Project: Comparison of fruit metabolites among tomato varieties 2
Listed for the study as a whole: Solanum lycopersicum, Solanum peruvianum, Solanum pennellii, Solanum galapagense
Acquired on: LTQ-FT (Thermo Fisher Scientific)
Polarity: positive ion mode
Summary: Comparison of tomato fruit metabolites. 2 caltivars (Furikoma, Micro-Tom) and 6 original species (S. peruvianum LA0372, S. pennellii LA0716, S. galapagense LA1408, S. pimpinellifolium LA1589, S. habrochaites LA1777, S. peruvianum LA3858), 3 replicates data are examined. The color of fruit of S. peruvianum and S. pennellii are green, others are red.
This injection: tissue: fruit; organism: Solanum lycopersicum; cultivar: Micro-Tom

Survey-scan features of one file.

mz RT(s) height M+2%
265.955 12 5.0e4 -
818.396 15 6.9e3 -
310.009 15 3.2e3 -
810.379 16 4.7e4 -
235.183 16 2.0e4 -
558.588 18 7.7e3 -
415.199 19 1.6e4 -
610.244 21 4.3e3 -
1115.570 22 8.8e3 -
1219.583 22 8.4e3 -
265.951 24 6.9e3 -
835.417 24 6.5e3 -
267.948 24 5.3e3 -
267.951 25 7.2e4 -
309.005 25 6.5e4 -
540.615 25 3.9e4 -
810.939 25 3.0e4 -
312.999 25 1.6e4 -
641.275 25 9.0e3 -
810.346 25 8.3e3 -
812.928 27 4.5e3 -
309.005 32 6.2e4 -
1101.718 32 5.7e4 26
553.267 32 4.1e4 -
810.377 32 2.0e4 -
819.426 32 2.0e4 -
1218.587 32 1.5e4 -
610.263 32 1.4e4 -
269.949 32 1.3e4 -
1361.795 32 6.9e3 -
1080.898 32 6.7e3 -
553.586 32 4.3e3 -
312.001 33 4.8e3 -
821.416 38 5.2e3 -
541.284 39 6.1e3 -
309.924 39 2.6e3 -
306.981 42 5.4e3 -
308.009 42 4.7e3 -
415.192 42 3.3e3 -
1217.510 44 4.8e3 -
835.420 44 4.6e3 -
1115.559 46 9.7e3 -
553.933 49 1.0e4 -
821.411 49 6.9e3 -
309.001 49 6.8e3 -
1360.770 49 5.6e3 -
610.316 50 4.6e3 -
378.039 52 5.2e4 -
265.956 52 4.1e4 -
236.184 52 2.4e4 -
313.993 52 1.1e4 -
1125.694 53 7.7e3 -
609.228 53 3.1e3 -
1361.772 55 1.1e4 -
267.951 57 4.9e4 -
610.244 57 5.8e3 -
312.000 57 4.7e3 -
265.954 58 5.6e4 -
309.995 60 7.4e4 -
415.199 60 1.5e4 -
377.043 60 9.7e3 -
378.031 64 8.0e3 -
837.382 64 6.7e3 -
579.272 64 6.4e3 -
571.331 67 5.8e3 -
1361.261 72 1.5e4 -
818.397 72 9.0e3 -
608.269 72 3.7e3 -
1219.588 74 5.2e3 -
553.588 74 5.1e3 -
1361.770 75 9.8e3 -
835.416 75 7.2e3 -
378.032 75 6.6e3 -
821.916 75 4.6e3 -
553.937 77 7.5e3 -
1361.287 80 8.3e3 -
810.380 81 4.2e4 -
1101.764 81 3.7e3 -
376.041 83 5.1e4 -
819.928 83 4.3e3 -
553.603 84 2.7e4 -
811.893 88 6.0e3 -
378.032 91 9.2e3 -
818.396 92 8.0e3 -
1101.699 94 7.1e4 -
1217.559 94 3.1e4 -
810.937 94 2.8e4 -
553.253 94 8.1e3 -
553.262 95 4.0e4 -
834.409 95 1.7e4 -
579.271 95 1.1e4 -
1101.661 95 1.0e4 -
578.313 95 1.0e4 -
1362.265 95 9.7e3 -
821.412 95 7.0e3 -
834.896 95 5.5e3 -
235.174 95 3.6e3 -
610.316 97 4.4e3 -
154.000 97 4.1e3 -
267.952 98 5.7e4 -
818.925 98 4.8e4 -
1217.582 98 2.5e4 -
810.889 98 2.5e4 -
1361.304 98 6.4e3 -
309.989 98 3.2e3 -
309.005 100 5.8e4 -
812.928 100 4.6e3 -
1123.699 101 1.9e4 -
612.293 101 1.1e4 -
553.937 101 7.7e3 -
376.041 106 6.7e4 -
540.615 107 7.7e4 -
570.328 107 4.5e4 -
553.268 107 4.4e4 -
811.387 107 3.1e4 -
269.948 107 2.5e4 -
829.394 107 2.5e4 -
415.450 107 2.1e4 -
607.268 107 2.0e4 -
610.304 107 1.8e4 -
1118.745 107 1.7e4 -
578.315 107 1.1e4 -
610.244 107 9.2e3 -
1102.664 107 8.4e3 -
810.438 114 3.5e4 -
1217.565 114 2.4e4 -
1361.768 114 1.1e4 -
810.381 115 5.3e4 -
1123.690 115 3.1e4 -
1125.694 115 8.4e3 -
579.272 115 6.3e3 -
1217.511 115 6.0e3 -
313.987 115 5.6e3 -
1123.643 115 5.1e3 -
1114.555 118 1.3e4 -
1140.663 118 9.8e3 -
1362.272 118 6.9e3 -
553.587 118 6.0e3 -
376.039 120 5.3e4 -
380.034 120 1.5e4 -
811.439 120 1.5e4 -
821.409 123 6.0e3 -
1101.694 129 5.1e4 -
810.379 129 3.6e4 -
1217.552 129 2.1e4 -
1115.052 129 1.3e4 -
1361.258 129 8.3e3 -
548.275 132 5.5e3 -
821.920 132 5.2e3 -
265.955 134 4.5e4 -
558.925 134 5.6e3 -
307.991 134 5.4e3 -
609.347 134 4.6e3 -
415.202 135 8.8e3 -
1140.685 135 6.0e3 -
378.037 137 5.6e4 -
309.006 137 4.1e4 -
609.260 137 3.2e4 -
553.937 137 1.1e4 -
1361.799 137 6.6e3 -
811.376 137 4.7e3 -
818.420 138 6.3e4 -
553.262 138 2.5e4 -
540.950 138 2.5e4 -
269.948 138 2.0e4 -
377.043 138 1.1e4 -
810.847 138 1.1e4 -
611.278 138 1.1e4 -
818.399 138 8.4e3 -
415.701 138 8.0e3 -
810.469 138 5.1e3 -
570.818 138 4.3e3 -
309.988 138 4.1e3 -
610.316 140 4.6e3 -
810.889 142 1.6e4 -
1139.678 143 6.1e3 -
612.293 145 8.8e3 -
267.952 149 6.7e4 -
265.954 149 6.2e4 -
811.904 149 1.9e4 -
312.999 149 1.9e4 -
380.034 149 1.8e4 -
415.450 149 1.6e4 -
1114.555 149 1.3e4 -
379.040 149 1.1e4 -
610.243 149 4.8e3 -
1115.077 151 9.2e3 -
558.923 156 8.5e3 -
266.958 156 5.2e3 -
553.253 157 1.1e4 -
1123.640 157 6.6e3 -
1125.689 159 7.6e3 -
265.957 160 3.0e4 -
1115.067 165 1.4e4 -
641.274 165 7.0e3 -
578.313 165 4.7e3 -
1101.710 167 7.6e4 -
378.036 167 7.4e4 -
610.275 167 7.2e4 -
265.954 167 6.7e4 -
